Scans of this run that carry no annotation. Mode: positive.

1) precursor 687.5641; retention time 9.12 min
369.352	1.000
687.568	0.915
680.597	0.388
645.558	0.232
367.335	0.070
383.331	0.040
319.224	0.035
147.117	0.033
662.583	0.032
161.133	0.030
243.211	0.024
175.148	0.022

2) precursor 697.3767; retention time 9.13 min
369.352	1.000
370.356	0.880
311.222	0.047
680.567	0.038
161.133	0.036
293.211	0.035
147.116	0.034
312.225	0.030
243.211	0.024

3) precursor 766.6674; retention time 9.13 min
766.670	1.000
88.113	0.245
370.355	0.121
369.351	0.100
697.593	0.098
750.671	0.072
719.536	0.050
102.129	0.021
719.600	0.018
750.553	0.008
709.376	0.007
631.442	0.005
680.562	0.005

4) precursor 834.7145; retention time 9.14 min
766.670	1.000
817.689	0.366
834.715	0.180
561.450	0.175
589.482	0.126
523.470	0.120
697.595	0.049
370.356	0.047
750.671	0.047
277.215	0.046
369.350	0.044
719.542	0.038

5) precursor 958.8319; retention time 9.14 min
766.670	1.000
817.689	0.671
958.826	0.647
561.451	0.385
834.714	0.278
589.483	0.270
523.473	0.229
277.216	0.085
697.593	0.064
88.113	0.057
719.539	0.044
834.590	0.043
923.767	0.043
369.351	0.042
370.353	0.025

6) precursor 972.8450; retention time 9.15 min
958.818	1.000
766.669	0.735
817.689	0.477
561.451	0.243
589.480	0.202
834.713	0.197
523.470	0.148
603.532	0.052
923.767	0.051
697.595	0.050
905.748	0.047
277.217	0.041
719.541	0.041
641.508	0.034
750.672	0.034
369.353	0.033
834.582	0.031
605.544	0.031

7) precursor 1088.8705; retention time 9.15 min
369.351	1.000
972.816	0.996
958.817	0.728
766.669	0.483
817.691	0.339
698.606	0.300
1088.879	0.289
391.283	0.244
561.449	0.176
367.335	0.160
834.715	0.129
589.482	0.114
523.472	0.086
647.575	0.082
680.592	0.077
923.771	0.067
697.596	0.062
370.354	0.057

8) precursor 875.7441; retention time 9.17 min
843.704	1.000
549.485	0.537
587.464	0.421
615.496	0.406
860.729	0.294
561.450	0.263
589.482	0.259
277.216	0.179
875.742	0.113
647.574	0.027
788.616	0.021

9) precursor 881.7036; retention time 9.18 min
841.725	1.000
590.484	0.655
552.506	0.548
876.756	0.516
551.501	0.312
589.480	0.303
830.728	0.292
846.722	0.262
563.501	0.251
574.488	0.174
599.501	0.155
843.703	0.147
573.484	0.139
863.749	0.127
828.715	0.124
585.485	0.100
559.470	0.090
823.712	0.087

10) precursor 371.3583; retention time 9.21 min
369.350	1.000
371.358	0.336
161.131	0.116
147.115	0.116
175.147	0.049
149.131	0.043
135.115	0.042
215.176	0.040
259.240	0.036
133.100	0.034
243.210	0.033
189.162	0.030
201.161	0.029
287.272	0.027
273.256	0.026
145.100	0.025
119.084	0.025
229.194	0.025

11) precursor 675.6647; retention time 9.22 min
640.624	1.000
360.351	0.250
675.662	0.113
369.350	0.060
671.572	0.038
663.567	0.036

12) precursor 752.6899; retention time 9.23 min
752.685	1.000
88.113	0.773
723.634	0.658
369.350	0.583
703.558	0.185
706.607	0.134
671.570	0.076
615.472	0.059
370.354	0.043
685.550	0.040
367.334	0.022
303.230	0.018

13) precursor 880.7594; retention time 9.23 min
880.750	1.000
752.687	0.589
589.480	0.315
551.500	0.254
723.636	0.241
369.350	0.152
845.719	0.099
829.726	0.087
573.485	0.080
703.558	0.067
706.609	0.049
862.744	0.043
827.708	0.040
277.214	0.032
671.571	0.027
615.472	0.021
184.071	0.021
261.219	0.017

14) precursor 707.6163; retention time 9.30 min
369.351	1.000
664.598	0.175
370.353	0.146
647.573	0.129
367.334	0.049
161.132	0.041
707.619	0.039
147.116	0.036
243.210	0.028
259.241	0.026
287.272	0.023
215.179	0.023
672.578	0.022

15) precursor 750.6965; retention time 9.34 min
647.573	1.000
88.114	0.660
369.350	0.171
279.231	0.044
359.294	0.034
371.292	0.032
385.310	0.021

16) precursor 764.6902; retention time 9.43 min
764.687	1.000
102.129	0.201
721.621	0.163
369.350	0.008
762.242	0.007
60.083	0.006
663.567	0.005

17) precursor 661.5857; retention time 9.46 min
277.215	1.000
295.226	0.286
179.142	0.251
151.111	0.076
259.205	0.055
161.131	0.045
369.346	0.040
241.199	0.028
177.126	0.023
231.210	0.021
249.220	0.021
145.103	0.021

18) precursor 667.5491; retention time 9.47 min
369.350	1.000
371.358	0.639
370.354	0.595
372.361	0.298
296.228	0.133
297.231	0.109
278.219	0.083
295.225	0.082
277.215	0.074
279.223	0.067
298.236	0.052
147.116	0.046
650.590	0.045
243.208	0.039
259.239	0.035
368.342	0.034
287.273	0.033
161.132	0.032

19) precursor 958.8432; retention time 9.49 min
958.839	1.000
615.495	0.465
871.735	0.309
577.517	0.307
589.480	0.304
277.216	0.115
88.113	0.074
888.766	0.046

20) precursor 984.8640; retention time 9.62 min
984.851	1.000
883.770	0.950
599.500	0.284
605.545	0.273
918.808	0.251
601.516	0.232
865.759	0.096
261.221	0.059
88.112	0.040
603.532	0.037
627.532	0.032
243.210	0.021

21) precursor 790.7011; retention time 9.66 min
721.621	1.000
748.639	0.352
493.423	0.271
575.501	0.177
545.453	0.175
491.407	0.174
519.438	0.155
517.423	0.150
573.485	0.119
495.437	0.115
547.469	0.105
601.516	0.074
685.550	0.064
184.072	0.061
773.660	0.061
603.531	0.046
521.456	0.038
721.527	0.028

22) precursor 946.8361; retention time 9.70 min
946.837	1.000
911.799	0.364
735.639	0.149
883.773	0.086
599.502	0.070
629.547	0.045
601.517	0.038
605.548	0.036
633.578	0.035
735.570	0.026
893.791	0.023
261.221	0.020
369.350	0.018
928.830	0.017
901.774	0.015
627.531	0.013
865.762	0.012
628.534	0.010

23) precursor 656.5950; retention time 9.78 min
369.349	1.000
478.387	0.446
367.334	0.311
656.594	0.298
492.402	0.253
385.344	0.174
639.568	0.070
475.295	0.058
449.333	0.056
161.131	0.051
383.331	0.050
363.172	0.041
621.552	0.040
271.226	0.039
147.117	0.037
419.235	0.037
135.116	0.033
639.429	0.028

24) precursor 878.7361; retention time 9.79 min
878.743	1.000
369.350	0.731
656.593	0.232
367.334	0.209
478.387	0.165
385.344	0.104
639.567	0.101
492.401	0.082
843.769	0.059
563.501	0.048
605.510	0.047
587.530	0.043
184.071	0.039
565.517	0.031
861.753	0.027
383.330	0.026
577.511	0.025
591.493	0.025

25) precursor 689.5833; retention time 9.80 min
367.335	1.000
689.579	0.840
413.264	0.232
369.349	0.059
159.116	0.033
273.258	0.029
301.136	0.025
161.132	0.024
241.195	0.023
213.163	0.023
147.116	0.021

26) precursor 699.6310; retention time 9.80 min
689.578	1.000
367.335	0.669
413.265	0.211
369.354	0.117
699.633	0.065
370.351	0.058
59.062	0.032
321.238	0.030
159.115	0.029
687.380	0.027
287.275	0.021

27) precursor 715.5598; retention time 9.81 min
689.580	1.000
367.334	0.633
669.556	0.474
715.558	0.310
413.264	0.204
369.349	0.160
699.635	0.146
370.355	0.145
699.488	0.078
699.532	0.039
699.578	0.027
671.562	0.026
372.350	0.025
243.209	0.024
301.217	0.023
321.236	0.021
159.116	0.020

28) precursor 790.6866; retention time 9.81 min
760.581	1.000
689.577	0.539
669.553	0.466
184.073	0.391
790.696	0.285
715.572	0.264
367.334	0.250
369.351	0.082
413.264	0.074
699.631	0.053
370.353	0.050
760.656	0.042
575.508	0.034
699.564	0.032
491.410	0.031
699.488	0.028
185.077	0.025
301.214	0.023

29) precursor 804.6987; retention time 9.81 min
760.581	1.000
689.579	0.636
804.701	0.614
790.692	0.535
669.558	0.490
184.072	0.260
715.563	0.230
367.334	0.194
790.625	0.166
505.422	0.148
413.268	0.107
369.353	0.091
715.599	0.080
575.501	0.071
603.529	0.068
545.454	0.066
517.426	0.066
414.265	0.059

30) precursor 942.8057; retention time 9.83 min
899.764	1.000
916.791	0.667
617.511	0.567
615.494	0.418
605.546	0.332
942.797	0.299
895.733	0.208
925.778	0.176
603.528	0.151
643.528	0.122
277.214	0.120
890.776	0.098
577.518	0.053
907.773	0.044
873.744	0.032
601.515	0.028
589.479	0.027
881.752	0.027

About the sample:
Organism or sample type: Homo sapiens
This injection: material: plasma
Project: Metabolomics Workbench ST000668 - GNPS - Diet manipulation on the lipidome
